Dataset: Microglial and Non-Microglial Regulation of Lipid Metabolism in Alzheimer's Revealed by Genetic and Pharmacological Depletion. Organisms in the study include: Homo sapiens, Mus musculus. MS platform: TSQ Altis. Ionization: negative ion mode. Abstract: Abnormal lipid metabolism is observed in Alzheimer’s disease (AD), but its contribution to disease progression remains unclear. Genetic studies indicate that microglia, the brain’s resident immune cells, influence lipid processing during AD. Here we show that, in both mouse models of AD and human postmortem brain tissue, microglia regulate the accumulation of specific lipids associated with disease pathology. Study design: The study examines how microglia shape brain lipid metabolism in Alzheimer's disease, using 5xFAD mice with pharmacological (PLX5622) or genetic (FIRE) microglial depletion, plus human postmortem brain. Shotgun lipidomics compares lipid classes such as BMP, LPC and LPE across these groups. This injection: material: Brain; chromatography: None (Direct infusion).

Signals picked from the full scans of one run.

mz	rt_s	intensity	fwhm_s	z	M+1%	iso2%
901.4	34	4.1e4	3	-	-	-
944.4	34	4.0e4	24	-	-	-
993.7	34	3.0e4	18	-	-	-
868.5	35	8.8e4	15	-	-	-
657.5	35	7.5e4	16	-	-	-
916.4	35	7.0e4	4	-	-	-
829.5	35	6.3e4	6	-	-	-
681.2	35	6.1e4	10	-	-	-
633.1	35	5.9e4	4	-	-	-
650.2	35	5.6e4	10	-	-	-
611.1	35	4.8e4	4	-	-	-
965.4	35	3.7e4	6	-	-	-
626.0	35	3.5e4	7	-	-	-
876.6	36	1.1e5	2	-	-	-
680.5	36	9.9e4	18	-	-	-
757.9	36	7.4e4	7	-	-	-
825.6	36	7.3e4	8	-	-	-
691.0	36	7.1e4	8	-	-	-
665.0	36	6.9e4	5	-	-	-
875.4	36	6.2e4	14	-	-	-
651.3	36	6.1e4	9	-	-	-
652.4	36	6.0e4	10	-	-	-
677.8	36	5.6e4	3	-	-	-
732.7	36	5.2e4	7	-	-	-
978.4	36	4.8e4	4	-	-	-
925.9	36	4.2e4	9	-	-	-
614.1	36	4.1e4	5	-	-	-
974.9	36	4.0e4	8	-	-	-
894.9	36	4.0e4	6	-	-	-
977.4	36	3.8e4	10	-	-	-
960.3	36	3.5e4	6	-	-	-
988.8	36	3.4e4	5	-	-	-
847.6	37	9.8e4	10	-	-	-
781.1	37	9.3e4	6	-	-	-
756.8	37	7.9e4	6	-	-	-
626.5	37	7.8e4	13	-	-	-
736.4	37	7.5e4	11	-	-	-
739.6	37	7.4e4	6	-	-	-
682.5	37	6.8e4	6	-	-	-
660.7	37	6.6e4	3	-	-	-
715.8	37	6.3e4	18	-	-	-
669.0	37	5.7e4	15	-	-	-
630.4	37	5.2e4	13	-	-	-
994.4	37	4.8e4	14	-	-	-
635.6	37	4.7e4	6	-	-	-
642.1	37	4.7e4	8	-	-	-
654.0	37	4.5e4	6	-	-	-
942.0	37	4.5e4	7	-	-	-
992.9	37	4.4e4	6	-	-	-
911.6	37	4.1e4	12	-	-	-
973.0	37	3.3e4	5	-	-	-
999.4	37	3.3e4	10	-	-	-
693.4	38	1.5e5	22	1	46	-
858.9	38	8.5e4	3	-	-	-
670.6	38	6.9e4	10	-	-	-
867.7	38	6.6e4	6	-	-	-
706.5	38	6.2e4	5	-	-	-
905.8	38	6.1e4	10	-	-	-
664.3	38	6.1e4	13	-	-	-
930.3	38	6.1e4	4	1	89	-
669.6	38	5.9e4	10	-	-	-
605.7	38	5.5e4	10	-	-	-
958.2	38	4.7e4	9	-	-	-
623.0	38	4.6e4	7	-	-	-
901.7	38	4.5e4	6	-	-	-
950.2	38	4.3e4	6	1	89	-
975.6	38	4.1e4	6	-	-	-
909.4	38	4.0e4	6	-	-	-
961.1	38	3.9e4	5	1	94	-
963.5	38	3.7e4	12	1	72	-
815.1	38	9.7e4	11	-	-	-
642.8	38	7.3e4	9	-	-	-
620.7	38	7.3e4	4	-	-	-
657.1	38	7.2e4	7	-	-	-
713.4	38	7.0e4	18	-	-	-
671.7	38	6.3e4	14	-	-	-
801.7	38	6.0e4	7	-	-	-
604.2	38	5.8e4	8	-	-	-
625.5	38	5.4e4	3	-	-	-
612.9	38	5.1e4	7	-	-	-
640.3	38	4.8e4	10	-	-	-
641.7	38	4.5e4	7	-	-	-
758.6	39	1.1e5	22	-	-	-
729.9	39	9.3e4	6	-	-	-
683.7	39	8.7e4	6	-	-	-
735.7	39	8.7e4	8	-	-	-
676.2	39	8.4e4	7	-	-	-
737.1	39	8.3e4	8	-	-	-
614.7	39	7.7e4	10	-	-	-
733.2	39	7.1e4	14	-	-	-
802.6	39	7.0e4	20	-	-	-
628.0	39	7.0e4	6	-	-	-
691.7	39	6.3e4	10	-	-	-
607.7	39	6.2e4	18	-	-	-
610.8	39	5.9e4	13	-	-	-
705.6	39	5.8e4	8	-	-	-
828.9	39	5.2e4	6	-	-	-
634.7	39	5.0e4	17	-	-	-
896.9	39	4.8e4	5	-	-	-
959.6	39	4.5e4	15	-	-	-
